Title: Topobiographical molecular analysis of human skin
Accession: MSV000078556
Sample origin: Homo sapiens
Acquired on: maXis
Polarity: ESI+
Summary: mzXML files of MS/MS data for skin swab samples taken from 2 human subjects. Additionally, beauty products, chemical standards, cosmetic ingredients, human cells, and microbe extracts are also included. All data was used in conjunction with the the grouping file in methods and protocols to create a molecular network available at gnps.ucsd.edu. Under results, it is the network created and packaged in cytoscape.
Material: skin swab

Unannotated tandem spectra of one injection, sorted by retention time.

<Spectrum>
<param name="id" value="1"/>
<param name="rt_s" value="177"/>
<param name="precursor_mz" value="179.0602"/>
<masses>91.0536 107.0475 107.0686 109.0278 119.0468 133.0635 135.0434 146.0329 147.0415 148.0461 161.0585 162.0615 163.1308 164.1347</masses>
<heights>10 11 52 10 27 36 10 11 100 25 80 15 52 15</heights>
</Spectrum>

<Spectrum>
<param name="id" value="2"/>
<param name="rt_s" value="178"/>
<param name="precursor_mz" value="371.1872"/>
<masses>105.0684 107.0836 121.0987 122.0704 133.0996 134.1030 135.0786 137.0954 149.1299 173.1311 191.1402 192.1452 209.1515 369.2213</masses>
<heights>8 8 5 7 100 10 6 34 13 8 87 16 38 9</heights>
</Spectrum>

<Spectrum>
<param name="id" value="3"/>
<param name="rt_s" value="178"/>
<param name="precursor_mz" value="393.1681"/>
<masses>147.1124 149.0616 150.0666 155.0737 166.0613 167.1082 196.0792 231.0973 233.0756 251.0459 309.1073 355.1037 377.3257 391.1971</masses>
<heights>35 41 35 41 44 44 46 37 100 79 40 37 51 51</heights>
</Spectrum>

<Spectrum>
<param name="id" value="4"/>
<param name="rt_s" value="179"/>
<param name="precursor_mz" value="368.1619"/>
<masses>133.1004 136.0491 137.0947 148.0473 180.0777 185.1163 191.1421 209.1550 218.1237 236.1361 237.1399 365.1382 366.1379 366.1933</masses>
<heights>14 16 16 42 10 16 10 11 31 100 28 17 26 14</heights>
</Spectrum>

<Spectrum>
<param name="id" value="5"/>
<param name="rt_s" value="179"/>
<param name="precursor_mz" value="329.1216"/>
<masses>105.0315 149.0567 165.0659 202.0728 211.0727 218.0645 219.0785 225.0926 237.0867 275.1040 291.0999 293.1143 311.1250 327.1215</masses>
<heights>19 43 19 23 52 17 24 36 52 50 22 28 100 17</heights>
</Spectrum>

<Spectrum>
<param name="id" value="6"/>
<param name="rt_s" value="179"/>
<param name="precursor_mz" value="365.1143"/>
<masses>95.0520 112.0503 120.0534 148.0497 175.0705 184.1127 185.1120 218.1271 230.0799 235.0634 236.1345 258.0442 363.1331 363.1756</masses>
<heights>21 20 18 50 17 17 24 57 18 21 100 17 20 26</heights>
</Spectrum>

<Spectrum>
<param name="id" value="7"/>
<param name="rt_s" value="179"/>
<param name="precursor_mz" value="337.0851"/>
<masses>105.0703 112.9656 185.1156 201.1082 204.0625 235.0980 244.0899 265.1071 265.1344 267.1193 301.1643 323.1711 326.1372 335.1832</masses>
<heights>75 39 54 41 41 49 48 46 46 43 61 39 43 100</heights>
</Spectrum>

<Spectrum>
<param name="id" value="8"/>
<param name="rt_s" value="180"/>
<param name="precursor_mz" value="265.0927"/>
<masses>115.0522 117.0679 128.0612 145.0640 147.0419 155.0564 173.0576 174.0600 190.0613 203.0680 205.0837 206.0880 217.0838 249.1425</masses>
<heights>54 18 29 25 18 26 100 16 45 16 99 18 56 13</heights>
</Spectrum>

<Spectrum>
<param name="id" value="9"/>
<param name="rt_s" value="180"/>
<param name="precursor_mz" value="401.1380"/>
<masses>156.0557 167.0687 205.0840 208.0487 217.0840 218.0847 247.0913 330.1081 331.1130 339.1199 351.1212 371.1462 383.1466 384.1506</masses>
<heights>24 55 22 32 86 31 35 35 46 28 38 24 100 28</heights>
</Spectrum>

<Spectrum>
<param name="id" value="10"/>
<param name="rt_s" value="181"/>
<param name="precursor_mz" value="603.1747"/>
<masses>160.0900 181.0486 205.0878 206.0897 227.0568 245.0686 265.1025 291.1208 307.1443 309.1690 365.1368 415.1608 442.1541 600.1926</masses>
<heights>28 56 35 40 54 52 98 33 35 45 44 100 38 35</heights>
</Spectrum>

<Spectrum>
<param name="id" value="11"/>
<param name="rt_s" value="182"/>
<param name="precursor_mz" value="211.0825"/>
<masses>119.0552 121.0979 127.0735 133.0978 144.0037 149.0564 150.0592 152.1095 177.0541 192.1458 204.1108 209.0840 209.1071 209.1521</masses>
<heights>36 38 35 67 41 65 83 45 100 38 43 57 51 36</heights>
</Spectrum>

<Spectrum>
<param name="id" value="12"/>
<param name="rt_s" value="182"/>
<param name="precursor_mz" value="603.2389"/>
<masses>209.0457 227.0574 228.0590 245.0679 246.0722 263.0770 415.1613 416.1642 417.1628 433.1718</masses>
<heights>24 41 6 32 6 18 100 23 5 5</heights>
</Spectrum>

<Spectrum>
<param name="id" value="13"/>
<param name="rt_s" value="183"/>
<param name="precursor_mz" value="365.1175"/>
<masses>105.0295 107.0440 108.0894 139.0464 140.0446 147.1171 189.1153 244.0991 257.1506 271.0851 313.1830 347.1711 363.1006 363.1767</masses>
<heights>35 35 38 38 35 38 46 36 35 58 35 41 39 100</heights>
</Spectrum>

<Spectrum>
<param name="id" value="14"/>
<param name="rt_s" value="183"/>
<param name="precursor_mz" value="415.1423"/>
<masses>109.1005 153.0183 171.0331 189.0410 209.0477 211.0949 219.1024 227.0577 238.9116 245.0679 246.0717 263.0802 319.1023 413.1755</masses>
<heights>22 27 39 27 40 30 30 84 20 100 34 86 21 27</heights>
</Spectrum>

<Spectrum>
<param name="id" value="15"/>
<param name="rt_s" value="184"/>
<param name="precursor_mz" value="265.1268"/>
<masses>102.0421 115.0520 117.0659 128.0597 145.0602 173.0563 174.0634 190.0604 197.1120 205.0824 207.1361 209.1152 217.0836 249.1493</masses>
<heights>28 39 37 20 27 50 23 70 23 89 22 100 28 83</heights>
</Spectrum>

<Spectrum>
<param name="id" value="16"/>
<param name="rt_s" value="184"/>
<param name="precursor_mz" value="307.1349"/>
<masses>99.0434 121.1031 125.0933 126.0982 151.1034 155.1034 159.0804 163.0434 163.1026 193.0398 201.1147 209.1147 237.1020 305.1391</masses>
<heights>28 25 25 25 27 27 26 28 26 26 26 28 26 100</heights>
</Spectrum>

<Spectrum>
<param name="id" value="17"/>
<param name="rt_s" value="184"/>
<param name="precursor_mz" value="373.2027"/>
<masses>109.1001 119.0835 135.1146 175.1474 193.1564 194.1589 211.1668 212.1702</masses>
<heights>10 10 24 14 38 7 100 19</heights>
</Spectrum>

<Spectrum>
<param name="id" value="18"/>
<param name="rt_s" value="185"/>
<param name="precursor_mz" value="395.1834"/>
<masses>95.0482 107.0091 141.0180 151.0375 173.0639 177.0934 185.1164 192.1018 217.0871 283.0813 293.1340 303.0332 319.1024 393.1815</masses>
<heights>38 45 37 37 45 88 88 37 38 43 38 43 38 100</heights>
</Spectrum>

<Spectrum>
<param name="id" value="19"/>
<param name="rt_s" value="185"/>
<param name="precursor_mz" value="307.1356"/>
<masses>99.0434 145.0451 167.1057 171.0313 213.0895 214.1240 221.0685 226.0925 227.1071 246.0725 251.0879 289.1412 291.1597 305.1339</masses>
<heights>31 35 35 31 35 33 31 31 35 31 49 35 69 100</heights>
</Spectrum>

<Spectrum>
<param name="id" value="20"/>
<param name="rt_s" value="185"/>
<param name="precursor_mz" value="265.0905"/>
<masses>145.0631 149.0929 169.0621 173.0569 203.0654 205.0851 207.1345 209.1161 217.0856 229.1426 231.1304 249.1096 249.1465 263.1246</masses>
<heights>31 18 16 55 18 25 19 100 21 35 17 52 27 64</heights>
</Spectrum>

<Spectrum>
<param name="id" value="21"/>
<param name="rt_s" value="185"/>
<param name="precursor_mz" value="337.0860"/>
<masses>105.0718 133.0614 151.1133 162.0683 165.0559 167.0671 197.1190 215.0968 241.0986 254.0833 255.1429 277.1418 326.0973 335.1813</masses>
<heights>28 30 30 28 28 53 32 36 36 30 30 30 31 100</heights>
</Spectrum>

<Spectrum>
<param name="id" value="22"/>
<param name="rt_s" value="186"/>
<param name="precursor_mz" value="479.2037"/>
<masses>107.0480 108.0497 129.0563 133.0637 137.0593 157.0663 187.1094 188.1135 223.0703 281.1491 282.1519 299.1641 305.1521 323.1708</masses>
<heights>100 14 14 29 15 15 29 19 14 73 22 26 18 14</heights>
</Spectrum>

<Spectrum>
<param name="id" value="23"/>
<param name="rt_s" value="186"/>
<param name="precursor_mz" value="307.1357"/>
<masses>97.0277 107.0461 153.1314 173.0832 178.1115 182.1326 229.0739 245.0881 260.0378 286.0663 297.1508 302.0616 305.1395 305.2177</masses>
<heights>67 75 64 78 75 75 69 67 69 72 72 67 100 86</heights>
</Spectrum>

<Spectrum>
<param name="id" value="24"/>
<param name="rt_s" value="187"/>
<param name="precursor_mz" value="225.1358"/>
<masses>109.0646 121.0984 135.0771 137.0933 138.0987 149.0952 153.0847 163.1058 181.1157 183.1340 207.1369 208.1406 209.1541 223.1298</masses>
<heights>12 13 10 19 16 11 9 10 9 9 100 16 10 12</heights>
</Spectrum>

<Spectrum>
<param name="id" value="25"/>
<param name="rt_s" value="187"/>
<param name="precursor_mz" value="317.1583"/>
<masses>105.0307 107.0474 121.0638 132.0543 133.0635 148.9508 149.0578 150.0625 175.1075 178.0903 194.0827 235.1804 265.1766 266.0677</masses>
<heights>40 30 9 12 12 11 100 24 9 9 9 11 12 9</heights>
</Spectrum>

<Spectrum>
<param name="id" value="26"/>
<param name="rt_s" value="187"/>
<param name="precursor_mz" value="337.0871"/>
<masses>108.0585 119.0292 119.0856 174.0803 189.0881 193.1200 207.1386 208.0897 209.1407 224.0971 253.0830 291.1666 303.2445 335.1823</masses>
<heights>16 14 21 16 14 14 14 16 14 14 15 16 16 100</heights>
</Spectrum>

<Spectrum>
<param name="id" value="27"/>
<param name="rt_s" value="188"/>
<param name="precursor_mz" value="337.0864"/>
<masses>143.0939 148.9873 181.0458 212.0693 227.1342 239.1116 250.0683 325.1006 326.1590 335.0951 335.1228 335.1444 335.1816 335.2384</masses>
<heights>14 15 15 13 13 13 13 15 14 13 22 19 100 15</heights>
</Spectrum>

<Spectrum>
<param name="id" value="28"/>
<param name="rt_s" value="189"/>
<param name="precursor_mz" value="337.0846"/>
<masses>111.0383 175.1232 181.1264 202.0173 209.1128 237.1358 258.0755 283.1509 283.1859 300.0952 301.1658 303.1372 303.1753 335.1798</masses>
<heights>21 23 25 23 22 24 31 61 24 22 35 39 23 100</heights>
</Spectrum>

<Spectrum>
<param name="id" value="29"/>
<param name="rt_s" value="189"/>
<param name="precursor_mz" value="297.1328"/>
<masses>105.0669 107.0474 108.0495 115.0502 133.0629 134.0647 156.0632 165.0654 177.0884 191.1032 223.0764 233.1664 259.0833 279.1356</masses>
<heights>23 38 10 12 100 12 10 13 14 10 9 11 9 14</heights>
</Spectrum>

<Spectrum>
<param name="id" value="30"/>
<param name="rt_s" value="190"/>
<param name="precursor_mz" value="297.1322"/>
<masses>105.0328 105.0662 107.0481 115.0530 127.0750 133.0626 135.0783 137.0924 149.0940 177.1232 257.2468 282.1711 295.1444 297.1296</masses>
<heights>10 23 53 18 14 100 10 15 15 16 21 15 14 11</heights>
</Spectrum>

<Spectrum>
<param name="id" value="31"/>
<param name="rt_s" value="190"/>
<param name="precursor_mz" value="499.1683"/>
<masses>107.0449 123.0406 137.0237 149.0649 181.0460 283.1516 325.0417 337.1036 366.0938 415.1440 435.1561 484.7268 496.1838 497.2397</masses>
<heights>21 38 22 22 24 24 25 100 22 22 22 22 22 36</heights>
</Spectrum>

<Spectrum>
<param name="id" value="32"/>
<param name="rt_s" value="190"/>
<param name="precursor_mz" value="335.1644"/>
<masses>105.0312 132.9973 137.0539 149.0604 149.1304 150.0605 179.1053 201.0745 218.1106 230.1011 251.1245 313.0864 317.1698 333.1649</masses>
<heights>100 47 41 54 44 71 42 41 42 41 66 42 46 56</heights>
</Spectrum>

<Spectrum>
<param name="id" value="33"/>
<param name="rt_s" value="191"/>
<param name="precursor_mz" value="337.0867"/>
<masses>151.1109 169.0756 173.0587 187.1085 197.1051 219.0160 234.1157 240.0255 243.0505 249.1071 258.0794 303.1453 335.1428 335.1814</masses>
<heights>16 17 17 16 15 18 21 18 16 21 19 17 18 100</heights>
</Spectrum>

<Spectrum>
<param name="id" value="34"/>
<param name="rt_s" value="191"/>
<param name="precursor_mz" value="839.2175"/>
<masses>151.0369 181.0472 199.0516 227.0862 275.0878 293.0995 295.1244 301.0924 302.0892 313.0893 343.1068 491.1465 498.1738 527.1753</masses>
<heights>61 100 17 20 18 12 12 13 17 36 29 11 11 12</heights>
</Spectrum>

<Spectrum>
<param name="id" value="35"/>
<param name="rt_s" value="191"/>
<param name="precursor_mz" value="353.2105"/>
<masses>91.0517 111.0781 152.0999 177.0174 186.0521 194.0716 235.1347 258.0826 260.9202 297.0686 335.2155 345.6773 351.1800 351.2091</masses>
<heights>16 20 16 18 16 16 18 16 18 18 28 19 81 100</heights>
</Spectrum>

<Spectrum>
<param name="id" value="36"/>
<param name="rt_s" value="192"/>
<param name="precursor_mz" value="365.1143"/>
<masses>103.0503 137.0590 163.0705 183.0971 183.1468 185.1138 195.1014 211.0744 247.1300 267.0642 295.1299 307.0788 327.1579 363.1754</masses>
<heights>24 54 50 23 71 100 32 26 35 25 33 23 30 30</heights>
</Spectrum>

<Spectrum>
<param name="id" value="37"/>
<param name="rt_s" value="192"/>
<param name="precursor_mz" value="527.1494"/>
<masses>153.0526 181.0477 182.0508 185.0790 199.0578 325.0894 343.1003</masses>
<heights>8 100 7 17 9 5 15</heights>
</Spectrum>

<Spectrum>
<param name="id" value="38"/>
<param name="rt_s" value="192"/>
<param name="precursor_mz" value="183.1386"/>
<masses>93.0373 97.0630 108.0172 125.0201 125.0573 139.9600 151.1060 153.0523 154.0588 156.1371 157.1387 166.1229 171.0595 181.0481</masses>
<heights>5 8 5 5 10 5 5 25 8 100 27 6 5 59</heights>
</Spectrum>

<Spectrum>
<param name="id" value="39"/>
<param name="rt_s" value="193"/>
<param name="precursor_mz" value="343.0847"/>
<masses>105.0314 123.0781 137.0584 149.0568 163.0736 164.0769 181.0473 182.0553 199.0578 238.0602 283.0234 309.1972 325.0898 326.0905</masses>
<heights>30 7 7 8 100 9 36 12 12 10 13 7 14 10</heights>
</Spectrum>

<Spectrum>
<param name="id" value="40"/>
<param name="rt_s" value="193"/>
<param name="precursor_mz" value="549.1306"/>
<masses>133.0615 157.0882 166.9413 181.0487 233.0766 234.0830 250.1406 287.1468 337.1016 337.1566 338.1054 338.1728 432.1297 447.2120</masses>
<heights>5 5 5 14 16 5 5 5 100 5 22 5 5 5</heights>
</Spectrum>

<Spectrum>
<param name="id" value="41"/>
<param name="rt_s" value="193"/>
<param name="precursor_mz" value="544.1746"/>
<masses>153.0506 154.0606 181.0467 182.0515 185.0782 199.0555 233.0751 275.0889 325.0928 335.1827 337.1019 338.1034 343.1010 498.4845</masses>
<heights>6 9 100 22 22 12 9 6 10 8 74 9 31 6</heights>
</Spectrum>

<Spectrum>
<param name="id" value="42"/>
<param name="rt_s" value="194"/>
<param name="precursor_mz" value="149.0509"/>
<masses>105.0323 106.0359</masses>
<heights>100 19</heights>
</Spectrum>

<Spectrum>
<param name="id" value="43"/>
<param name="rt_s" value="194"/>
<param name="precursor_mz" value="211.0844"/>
<masses>105.0321 106.0367 149.0579 150.0608</masses>
<heights>48 4 100 11</heights>
</Spectrum>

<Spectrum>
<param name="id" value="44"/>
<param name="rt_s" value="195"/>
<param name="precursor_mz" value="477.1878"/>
<masses>197.0587 199.0730 211.0736 219.0788 223.0742 225.0876 237.0889 238.0917 261.1267 279.1368 280.1402 297.1459 298.1496 315.1573</masses>
<heights>9 9 19 13 13 10 12 6 6 75 12 100 22 11</heights>
</Spectrum>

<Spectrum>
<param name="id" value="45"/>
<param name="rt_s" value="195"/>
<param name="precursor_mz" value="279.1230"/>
<masses>107.0464 128.0593 165.0701 178.0743 182.0752 197.0562 199.0742 211.0721 225.0918 232.0888 237.0895 258.0817 261.1252 267.0835</masses>
<heights>99 78 58 60 51 64 67 75 67 58 100 62 72 89</heights>
</Spectrum>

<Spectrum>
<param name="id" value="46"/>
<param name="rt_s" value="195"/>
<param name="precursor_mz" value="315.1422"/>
<masses>105.0311 107.0467 149.0584 150.0607 165.0670 177.0884 182.0682 199.0731 211.0744 225.0868 237.0869 279.1343 280.1411 297.1443</masses>
<heights>37 13 100 20 13 12 12 14 25 18 19 46 14 31</heights>
</Spectrum>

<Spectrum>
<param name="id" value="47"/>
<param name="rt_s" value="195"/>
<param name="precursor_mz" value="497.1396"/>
<masses>125.0582 151.0367 152.0408 153.0521 154.0608 169.0479 185.0784 211.0600 275.0900 295.0782 297.1452 313.0900 314.0929 337.1008</masses>
<heights>17 100 18 14 10 20 35 7 8 16 10 37 9 24</heights>
</Spectrum>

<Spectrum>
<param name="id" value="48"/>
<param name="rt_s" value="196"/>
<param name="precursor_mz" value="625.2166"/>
<masses>140.0465 153.0554 181.0473 182.0499 196.0875 199.0587 247.1339 265.1431 266.1459 325.0835 343.0991 344.1054 365.1316 453.2205</masses>
<heights>5 6 100 7 6 17 12 31 6 5 47 6 6 5</heights>
</Spectrum>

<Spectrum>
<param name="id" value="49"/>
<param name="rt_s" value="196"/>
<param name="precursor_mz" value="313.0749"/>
<masses>105.0320 117.0914 129.0195 149.0578 150.0615 151.0370 167.0713 189.1235 193.1171 195.1754 225.1070 281.1777 297.2089 311.1449</masses>
<heights>24 9 9 100 14 15 9 10 10 9 9 8 14 14</heights>
</Spectrum>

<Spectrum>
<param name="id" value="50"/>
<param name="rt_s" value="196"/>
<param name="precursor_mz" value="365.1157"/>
<masses>97.0276 99.0434 107.0358 123.0802 123.1155 139.0759 164.9869 181.0447 191.0725 195.1005 243.0938 251.1231 347.1869 363.1718</masses>
<heights>35 37 37 42 61 35 33 35 44 100 39 35 57 65</heights>
</Spectrum>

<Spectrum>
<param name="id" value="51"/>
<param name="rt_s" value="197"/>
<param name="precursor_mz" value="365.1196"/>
<masses>121.0965 195.0983 196.0995 211.1003 213.0170 223.1010 251.1219 270.0812 270.1074 277.1087 295.0911 309.1643 327.2021 363.1781</masses>
<heights>35 51 46 33 31 32 100 28 29 28 31 88 29 42</heights>
</Spectrum>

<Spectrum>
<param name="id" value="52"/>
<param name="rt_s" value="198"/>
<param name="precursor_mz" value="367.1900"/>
<masses>195.0918 251.1232 252.1251 265.1430 291.1465 293.1330 309.1647 365.1337 365.1895 365.2233</masses>
<heights>7 25 4 4 8 8 14 100 17 8</heights>
</Spectrum>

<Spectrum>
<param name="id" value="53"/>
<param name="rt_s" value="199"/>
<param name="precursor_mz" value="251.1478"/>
<masses>102.8929 107.0810 147.1111 148.1196 157.1006 164.0562 179.0227 191.0665 232.0716 232.0988 235.1651 241.0985 249.1084 249.1460</masses>
<heights>59 54 54 54 91 54 52 57 52 52 54 63 100 74</heights>
</Spectrum>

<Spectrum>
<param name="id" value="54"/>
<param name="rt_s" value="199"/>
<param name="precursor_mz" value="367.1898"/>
<masses>105.0306 112.0861 135.0780 195.0972 217.2218 251.1223 265.1395 291.1528 309.1674 310.1690 331.2267 349.2010 365.1342 365.1917</masses>
<heights>4 4 5 5 5 32 6 6 9 7 5 9 100 22</heights>
</Spectrum>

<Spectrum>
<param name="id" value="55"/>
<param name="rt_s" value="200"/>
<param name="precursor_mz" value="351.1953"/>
<masses>137.0925 163.0721 185.1122 193.0812 193.1171 241.1170 251.1886 252.0622 293.1309 294.0937 333.1985 335.1861 349.1642 349.1955</masses>
<heights>24 30 27 29 33 25 24 22 40 24 68 24 44 100</heights>
</Spectrum>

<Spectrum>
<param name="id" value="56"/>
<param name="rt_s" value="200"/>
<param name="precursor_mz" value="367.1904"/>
<masses>185.1140 195.0993 251.1236 309.1649 365.1328 365.1905</masses>
<heights>5 4 15 10 100 17</heights>
</Spectrum>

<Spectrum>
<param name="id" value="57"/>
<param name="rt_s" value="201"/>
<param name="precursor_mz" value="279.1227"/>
<masses>107.0466 123.0449 129.0673 176.0794 211.0732 212.0734 225.0877 226.0909 232.1685 237.0892 237.1219 238.0949 250.1184 277.0993</masses>
<heights>18 30 18 21 100 20 70 28 28 78 20 20 17 24</heights>
</Spectrum>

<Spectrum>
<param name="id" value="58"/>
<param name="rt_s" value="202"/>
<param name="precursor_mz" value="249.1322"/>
<masses>131.9694 132.0565 139.1121 145.0626 148.0857 148.1148 149.1376 195.0671 222.1398 230.0389 231.1426 232.0866 233.1328 247.1334</masses>
<heights>50 61 55 66 73 52 52 52 55 84 55 52 52 100</heights>
</Spectrum>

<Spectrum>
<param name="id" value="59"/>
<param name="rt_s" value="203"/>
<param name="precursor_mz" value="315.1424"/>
<masses>105.0314 116.0604 149.0582 150.0599 177.0875 199.0771 201.0744 211.0726 225.0895 249.0497 279.1356 280.1378 283.1050 297.1451</masses>
<heights>36 6 100 10 7 14 11 23 17 7 77 21 8 8</heights>
</Spectrum>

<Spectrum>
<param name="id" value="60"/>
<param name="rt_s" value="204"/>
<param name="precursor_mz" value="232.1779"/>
<masses>106.0829 117.0906 135.9460 155.0352 164.0409 171.1355 172.1404 174.0697 179.0015 183.0756 205.0750 217.1037 218.9983 230.0483</masses>
<heights>33 17 11 9 9 100 16 9 9 10 10 9 9 32</heights>
</Spectrum>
